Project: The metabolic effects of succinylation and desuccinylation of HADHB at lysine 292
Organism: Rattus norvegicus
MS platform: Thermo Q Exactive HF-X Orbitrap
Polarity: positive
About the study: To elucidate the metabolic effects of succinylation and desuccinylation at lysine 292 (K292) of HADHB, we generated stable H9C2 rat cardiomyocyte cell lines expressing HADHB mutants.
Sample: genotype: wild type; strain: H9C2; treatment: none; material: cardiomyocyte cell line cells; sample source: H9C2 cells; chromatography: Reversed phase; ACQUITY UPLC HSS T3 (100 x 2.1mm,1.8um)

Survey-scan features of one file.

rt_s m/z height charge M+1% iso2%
163 223.1178 1.4e6 - - -
163 285.2042 1.4e6 - - -
163 341.2040 1.3e6 3 68 -
163 148.1060 1.1e6 - - -
163 314.9326 1.1e6 - - -
163 295.1842 9.5e5 - - -
163 335.2185 8.4e5 - - -
163 464.2501 7.8e5 - - -
163 159.1127 7.8e5 - - -
164 469.7424 7.6e6 2 69 -
164 469.9924 5.6e6 2 32 -
164 261.6407 3.8e6 2 33 -
164 508.2943 3.4e6 3 59 -
164 231.6388 2.9e6 - - -
164 623.3156 2.8e6 2 61 -
164 221.1224 2.7e6 - - -
164 623.1910 2.3e6 2 64 -
164 712.2163 2.2e6 - - -
164 626.3172 1.4e6 - - -
164 136.1123 1.4e6 - - -
164 333.6685 4.3e6 2 36 -
164 375.9947 4.0e6 - - -
164 376.1935 3.7e6 - - -
164 376.3946 2.3e6 - - -
164 343.2187 1.7e6 - - -
164 712.0727 1.3e6 - - -
164 446.2315 9.9e5 - - -
164 279.4948 9.4e5 - - -
164 220.1178 9.2e5 - - -
165 773.3356 8.2e6 1 35 -
165 623.4408 3.5e6 - - -
165 302.2078 2.2e6 - - -
165 329.2194 2.0e6 2 37 -
165 376.5939 1.4e6 - - -
165 795.3094 8.9e5 - - -
166 426.7555 5.7e6 2 26 -
166 667.0932 1.8e6 - - -
166 284.8152 1.4e6 - - -
166 351.1668 1.3e6 - - -
167 426.5048 6.8e6 2 51 -
167 341.8069 6.5e6 - - -
167 342.0071 3.3e6 - - -
167 478.7439 2.6e6 3 122 -
167 517.0207 2.3e6 2 83 -
167 517.2741 2.1e6 - - -
167 499.5195 1.2e6 - - -
167 414.1292 9.7e5 - - -
168 325.6692 6.3e6 2 46 -
168 574.6945 4.6e6 - - -
168 279.1850 3.3e6 2 38 -
168 574.8950 2.4e6 - - -
168 227.1443 1.6e6 - - -
168 575.0945 1.3e6 - - -
168 312.6658 1.0e6 - - -
168 439.2408 9.8e5 3 81 -
168 424.1215 9.1e5 - - -
168 263.1400 8.8e5 - - -
168 205.0972 8.2e5 - - -
168 129.1024 6.2e6 - - -
168 574.4949 4.3e6 - - -
168 478.9132 4.2e6 3 52 -
168 327.1763 3.1e6 2 30 -
168 612.1892 1.8e6 - - -
168 544.3010 1.6e6 - - -
168 666.8413 1.5e6 - - -
168 614.1869 1.3e6 - - -
168 390.1952 1.1e6 - - -
168 156.1018 1.1e6 - - -
168 586.7883 9.4e5 - - -
169 552.7313 7.0e6 - - -
169 828.5946 6.8e6 - - -
169 619.3195 4.6e6 - - -
169 827.7530 4.4e6 - - -
169 619.4415 3.3e6 - - -
169 574.2927 3.1e6 - - -
169 275.1423 2.8e6 - - -
169 618.9435 2.6e6 - - -
169 619.5687 1.8e6 - - -
169 78.8959 1.8e6 - - -
169 254.1154 1.8e6 - - -
169 388.2296 1.7e6 - - -
169 619.6980 1.6e6 - - -
169 78.8800 1.5e6 - - -
169 699.6416 1.1e6 - - -
169 387.9801 1.1e6 - - -
169 397.2308 9.6e5 - - -
169 155.3567 9.4e5 - - -
169 707.6462 9.2e5 - - -
169 78.8828 8.7e5 - - -
170 710.6470 7.6e6 - - -
170 365.1561 7.4e6 1 17 -
170 552.8430 5.3e6 - - -
170 828.7576 3.9e6 - - -
170 710.7884 3.0e6 - - -
170 307.1431 3.0e6 3 53 -
170 552.9494 2.4e6 - - -
170 369.1892 2.4e6 - - -
170 695.2189 2.3e6 - - -
170 290.4857 1.9e6 - - -
170 318.6712 1.6e6 - - -
170 415.7342 1.4e6 - - -
170 613.9412 1.4e6 - - -
170 616.1930 1.4e6 - - -
170 78.9119 1.3e6 - - -
170 78.8641 1.3e6 - - -
170 612.4415 1.2e6 - - -
170 78.9277 8.0e5 - - -
170 391.2850 7.8e5 - - -
170 828.4284 9.6e6 - - -
170 552.2860 9.4e6 - - -
170 512.9632 3.4e6 3 87 -
170 615.9413 2.6e6 - - -
170 615.8166 2.5e6 - - -
170 694.7858 2.3e6 - - -
170 689.3567 2.3e6 - - -
170 828.9273 1.6e6 - - -
170 612.0679 1.6e6 - - -
170 355.9014 1.5e6 3 57 -
170 703.9325 1.4e6 - - -
170 247.0747 1.4e6 - - -
170 641.5736 1.3e6 - - -
170 614.0637 1.1e6 - - -
170 155.3255 1.0e6 - - -
170 380.8907 9.7e5 - - -
171 320.7233 1.0e7 2 42 -
171 552.1748 4.8e6 - - -
171 694.9287 3.4e6 - - -
171 695.0704 3.3e6 - - -
171 695.3599 2.1e6 - - -
171 83.0634 1.9e6 - - -
171 612.3174 1.8e6 - - -
171 724.0733 1.1e6 - - -
171 78.8988 9.3e5 - - -
171 155.3328 8.3e5 - - -
171 155.2947 7.8e5 - - -
172 406.1634 7.1e6 1 26 -
172 302.4714 6.1e6 3 51 -
172 619.0678 3.5e6 - - -
172 391.2145 2.3e6 - - -
172 615.6933 2.2e6 - - -
172 496.2648 2.2e6 - - -
172 710.9351 1.7e6 - - -
172 431.7441 1.3e6 - - -
172 202.9697 9.9e5 - - -
172 217.1801 8.1e5 - - -
173 417.4903 2.9e6 2 56 -
173 140.0734 2.8e6 - - -
173 393.7232 2.2e6 - - -
173 495.7666 2.1e6 - - -
173 144.9824 2.1e6 - - -
173 439.9880 2.0e6 - - -
173 618.9474 1.8e6 - - -
173 180.0657 1.7e6 - - -
173 201.1095 1.6e6 - - -
173 179.1278 9.9e5 - - -
173 642.6822 9.8e5 - - -
174 425.4815 8.6e6 2 60 -
174 383.8889 5.7e6 3 56 -
174 245.1863 3.9e6 - - -
174 336.8579 2.8e6 3 71 -
174 190.0891 2.3e6 - - -
174 617.6913 1.9e6 - - -
174 439.7400 1.9e6 - - -
174 556.3212 1.7e6 - - -
174 765.3977 1.4e6 - - -
174 623.3211 1.3e6 - - -
174 425.7341 9.8e6 - - -
174 431.6279 7.7e6 - - -
174 566.9723 4.4e6 3 95 -
174 777.7409 3.8e6 3 119 -
174 336.2256 2.8e6 2 53 -
174 417.7393 2.6e6 - - -
174 426.2353 2.2e6 - - -
174 496.2286 8.5e5 - - -
175 538.5311 7.6e6 2 70 -
175 538.7798 7.6e6 2 34 -
175 312.1642 7.5e6 2 36 -
175 297.1592 4.5e6 2 32 -
175 393.4736 4.4e6 2 36 -
175 431.8272 4.3e6 - - -
175 415.2677 2.1e6 - - -
175 717.7054 2.1e6 3 79 -
175 387.4790 2.0e6 - - -
175 387.7296 2.0e6 - - -
175 183.1016 1.9e6 - - -
175 223.1536 1.6e6 - - -
175 617.4411 1.4e6 - - -
175 418.4959 1.4e6 - - -
175 506.5202 1.3e6 - - -
175 496.6005 1.1e6 3 93 -
175 407.7428 1.1e6 - - -
175 125.0600 9.3e5 - - -
175 452.7112 9.1e5 - - -
175 302.1453 8.6e5 - - -
175 334.1419 7.7e5 - - -
176 470.2980 4.5e6 1 30 -
176 386.2343 3.0e6 - - -
176 245.1366 2.9e6 - - -
176 354.1453 2.6e6 - - -
176 754.9148 2.1e6 - - -
176 261.1303 1.1e6 - - -
176 138.0915 1.0e6 - - -
176 126.0333 9.0e5 - - -
177 754.1575 4.8e6 2 71 -
177 753.9029 3.4e6 2 140 -
177 109.0227 3.0e6 - - -
177 550.9489 2.6e6 3 86 -
177 614.1893 1.3e6 - - -
177 99.5317 8.9e5 - - -
177 545.6787 8.9e5 - - -
177 472.2759 8.1e5 - - -
177 393.5282 2.5e6 3 46 -
177 435.2498 1.5e6 - - -
177 105.0338 1.2e6 - - -
177 259.1149 1.0e6 - - -
177 611.1826 7.7e5 - - -
178 262.1114 6.6e6 1 13 -
178 435.4999 2.7e6 - - -
178 398.2229 2.0e6 - - -
178 624.4692 1.2e6 - - -
178 271.0771 9.4e5 - - -
178 95.0608 7.7e5 - - -
179 379.2242 9.6e6 2 48 -
179 285.1571 7.2e6 3 46 -
179 560.9911 5.8e6 3 73 -
179 706.0834 5.3e6 - - -
179 931.1466 1.7e6 3 151 -
179 427.2324 1.6e6 - - -
180 420.9938 1.1e7 2 52 -
180 618.2007 8.4e6 - - -
180 617.6995 2.8e6 - - -
180 611.3214 1.5e6 - - -
180 475.9353 1.1e6 - - -
180 502.7718 9.6e5 - - -
180 404.5852 8.3e6 3 68 -
180 549.3989 6.1e6 - - -
180 549.2876 4.5e6 3 98 -
180 705.9421 3.3e6 - - -
180 406.7471 2.3e6 2 69 -
180 388.9848 2.2e6 - - -
180 549.1785 1.9e6 - - -
180 549.8422 1.9e6 - - -
180 306.9119 1.7e6 - - -
180 307.1632 1.7e6 - - -
180 618.5729 1.5e6 - - -
180 565.2875 1.4e6 - - -
180 558.2761 1.2e6 - - -
180 757.9061 1.1e6 - - -
180 823.5988 1.1e6 - - -
180 298.9196 1.0e6 - - -
180 250.9448 8.8e5 - - -
180 144.0807 7.7e5 - - -
181 618.0770 7.7e6 - - -
181 617.8221 7.1e6 2 73 -
181 409.1837 6.9e6 1 21 -
181 606.3703 4.8e6 2 70 -
181 647.0160 2.9e6 3 94 -
181 144.1748 2.6e6 - - -
181 706.3669 2.4e6 - - -
181 388.7334 2.2e6 - - -
181 706.5163 2.2e6 - - -
181 705.7921 1.7e6 - - -
181 435.7484 1.5e6 2 44 -
181 408.8824 1.5e6 - - -
181 757.6603 1.5e6 - - -
181 289.1265 1.5e6 - - -
181 517.9760 1.5e6 3 65 -
181 624.3265 1.4e6 - - -
181 113.0964 1.2e6 - - -
181 727.3588 1.2e6 - - -
181 502.5200 1.0e6 - - -
181 612.4417 1.0e6 - - -
181 319.1723 9.0e5 - - -
181 284.1699 8.6e5 - - -
182 617.9457 9.6e6 - - -
182 618.4479 2.8e6 - - -
182 549.7308 2.8e6 - - -
182 453.2593 2.7e6 - - -
182 402.2177 2.4e6 - - -
182 449.6452 1.6e6 - - -
182 370.1985 1.5e6 - - -
182 347.6990 1.4e6 - - -
182 493.2631 1.3e6 - - -
182 403.4868 1.1e6 - - -
182 449.8448 1.1e6 - - -
182 292.1319 9.3e5 - - -
183 549.5092 5.7e6 - - -
183 594.8042 2.1e6 2 72 -
183 638.3282 1.9e6 - - -
183 355.5124 1.6e6 3 75 -
183 292.2121 1.6e6 - - -
183 461.2523 1.4e6 - - -
183 430.2655 1.4e6 - - -
183 213.1100 1.1e6 - - -
183 355.9442 1.1e7 - - -
183 473.9232 5.4e6 3 81 -
183 706.2244 3.5e6 - - -
183 419.2280 2.3e6 - - -
183 356.4431 2.2e6 - - -
183 352.1889 1.5e6 - - -
183 255.1207 1.2e6 - - -
183 438.8410 9.4e5 - - -
183 387.9669 9.1e5 - - -
183 422.7335 9.0e5 - - -
184 638.7963 4.7e6 2 72 -
184 493.7048 2.8e6 2 49 -
184 366.8926 2.3e6 3 75 -
184 479.2681 1.7e6 2 55 -
184 542.7892 9.5e5 - - -
184 341.8648 8.9e5 - - -
185 434.0301 9.6e6 - - -
185 433.8305 6.9e6 - - -
185 434.2289 5.7e6 - - -
185 572.2910 3.7e6 - - -
185 110.5223 3.6e6 - - -
185 542.2865 3.4e6 - - -
185 434.4290 3.0e6 - - -
185 171.0995 2.3e6 - - -
185 620.8248 2.3e6 - - -
185 438.4414 2.2e6 - - -
185 376.5509 2.1e6 3 48 -
185 722.3728 1.7e6 - - -
185 823.7640 1.3e6 - - -
185 413.7551 1.3e6 - - -
185 188.1279 9.3e5 - - -
186 421.7508 4.4e6 2 65 -
186 542.0361 2.5e6 2 83 -
186 285.6671 1.8e6 - - -
186 434.6315 1.7e6 - - -
186 438.6413 1.4e6 - - -
186 387.7159 1.3e6 - - -
186 149.1177 9.2e5 - - -
186 341.5315 1.3e6 - - -
187 219.1133 6.6e6 1 13 -
187 202.0863 5.1e6 - - -
187 354.7004 1.9e6 2 40 -
187 614.2896 1.6e6 2 83 -
187 307.1435 1.2e6 - - -
187 611.1908 8.8e5 - - -
187 428.9883 8.7e5 - - -
188 409.5700 5.9e6 3 82 -
188 402.7396 3.7e6 2 42 -
188 637.8297 1.9e6 - - -
188 795.6581 1.5e6 2 70 -
188 459.7403 1.4e6 - - -
188 358.2202 1.2e6 - - -
188 795.9121 1.2e6 - - -
188 274.0919 9.6e5 - - -
188 446.2579 8.1e5 - - -
189 215.1262 3.2e6 - - -
189 561.9613 2.4e6 3 79 -
189 366.6889 1.8e6 - - -
189 481.7689 1.8e6 - - -
189 239.1252 1.7e6 - - -
189 424.7476 1.3e6 - - -
189 632.3149 1.2e6 2 61 -
189 654.4551 1.0e6 - - -
189 293.5527 9.4e5 - - -
189 565.6630 8.1e5 - - -
189 438.7174 6.7e6 2 64 -
189 502.5116 4.3e6 - - -
189 502.2628 4.1e6 2 68 -
189 402.9912 2.9e6 - - -
189 424.4980 1.4e6 2 55 -
189 714.3628 1.2e6 - - -
189 410.9847 1.1e6 - - -
189 392.2379 1.1e6 - - -
189 193.1435 7.8e5 - - -
189 410.1904 7.8e5 - - -
190 453.2087 4.9e6 1 16 -
190 265.5105 2.5e6 - - -
190 366.4399 1.6e6 2 73 -
190 267.1809 1.3e6 - - -
190 392.4886 1.0e6 - - -
190 229.1051 9.7e5 - - -
190 369.9442 8.8e5 - - -
191 508.9583 4.6e6 3 91 -
191 370.6782 2.6e6 2 35 -
191 289.1624 1.5e6 - - -
191 613.3779 1.2e6 - - -
191 293.3524 1.0e6 - - -
191 208.1551 8.8e5 - - -
191 96.0449 8.1e5 - - -
192 346.8516 2.3e6 - - -
192 486.6598 2.0e6 - - -
192 607.8215 1.7e6 2 96 -
192 486.4589 1.7e6 - - -
192 608.0722 1.6e6 2 46 -
192 118.0472 1.2e6 - - -
192 466.2260 9.0e5 - - -
192 239.0899 7.8e5 - - -
192 379.8637 4.2e6 3 52 -
192 602.8345 2.7e6 2 73 -
192 409.2551 2.4e6 3 91 -
192 289.8300 1.3e6 - - -
192 568.2787 1.1e6 - - -
192 356.5254 1.1e6 - - -
192 351.4530 1.0e6 - - -
192 526.2617 8.1e5 - - -
192 238.1596 8.0e5 - - -
